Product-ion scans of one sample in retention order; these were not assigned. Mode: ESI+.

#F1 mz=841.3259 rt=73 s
253.131 5
533.206 29
763.346 17
841.324 100

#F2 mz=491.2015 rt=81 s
114.037 19
144.066 8
160.043 100
162.076 19
176.070 20
217.064 15
220.042 9
289.141 16
411.685 6
491.203 28

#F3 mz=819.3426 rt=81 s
160.043 39
162.076 39
163.108 73
176.070 47
193.097 22
217.065 10
289.140 23
307.149 9
335.106 17
819.343 100

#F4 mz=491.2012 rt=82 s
114.037 16
160.042 100
162.076 16
176.071 23
217.063 15
220.041 7
271.128 10
289.140 18
482.198 6
491.202 19

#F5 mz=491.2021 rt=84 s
114.037 14
144.066 7
160.042 100
162.076 15
176.070 17
217.064 12
289.139 13
482.197 7
491.203 25

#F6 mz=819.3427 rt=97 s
144.066 8
160.042 45
163.108 71
176.070 44
193.097 22
217.063 10
289.139 22
307.150 9
335.106 16
819.343 100

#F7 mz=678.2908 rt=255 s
147.091 100
359.100 16
678.290 45

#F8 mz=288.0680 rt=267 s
114.037 58
116.033 4
120.011 20
122.027 18
160.043 100
176.070 11
202.032 5
217.064 12
241.032 33

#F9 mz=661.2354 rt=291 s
128.053 10
174.058 37
177.102 8
263.122 8
309.127 100
353.117 14

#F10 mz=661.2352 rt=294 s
128.052 9
160.043 8
174.058 42
177.102 7
263.121 8
309.126 100
353.117 14

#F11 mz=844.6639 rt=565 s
120.080 37
129.102 5
215.140 12
430.241 38
844.663 100

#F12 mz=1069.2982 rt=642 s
86.096 53
102.055 52
120.081 86
173.128 65
201.124 61
216.098 100
241.081 57
259.093 57
312.119 67
441.163 61

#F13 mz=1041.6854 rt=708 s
104.107 87
184.073 100
459.250 5
496.340 61
518.322 6
546.355 43
1041.687 82

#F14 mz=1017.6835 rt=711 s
104.107 17
184.073 100
496.340 18
522.356 7
1017.688 33

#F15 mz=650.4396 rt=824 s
86.096 5
184.074 100
337.157 12
650.441 26

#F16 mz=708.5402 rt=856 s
123.115 4
126.055 14
162.076 36
180.086 79
184.073 79
191.180 9
222.097 35
708.539 100

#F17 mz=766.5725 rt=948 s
86.096 4
184.073 100
766.573 15

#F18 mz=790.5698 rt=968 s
86.096 13
184.073 100
731.497 5
788.553 9
790.571 50

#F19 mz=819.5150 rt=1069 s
86.096 5
184.073 100
429.240 69

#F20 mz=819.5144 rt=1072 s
184.073 100
429.240 49

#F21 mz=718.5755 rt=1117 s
86.096 11
125.000 9
184.074 100
185.077 11

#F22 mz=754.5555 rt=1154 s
86.096 12
184.073 100

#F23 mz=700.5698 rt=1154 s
184.073 100
264.268 15

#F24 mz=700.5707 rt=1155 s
86.096 4
184.073 100
264.268 17
682.558 4

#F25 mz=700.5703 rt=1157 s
86.096 4
184.072 100
264.268 14

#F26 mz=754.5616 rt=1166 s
184.073 100
666.485 5
725.555 15

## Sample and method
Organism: Mus musculus
Mass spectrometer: impact II
Preparation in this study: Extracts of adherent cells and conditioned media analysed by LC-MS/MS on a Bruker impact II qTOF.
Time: 24 h post exposure
Strain: LA-4
Material: cells
Treatment: exposed to B. thailandensis
Study: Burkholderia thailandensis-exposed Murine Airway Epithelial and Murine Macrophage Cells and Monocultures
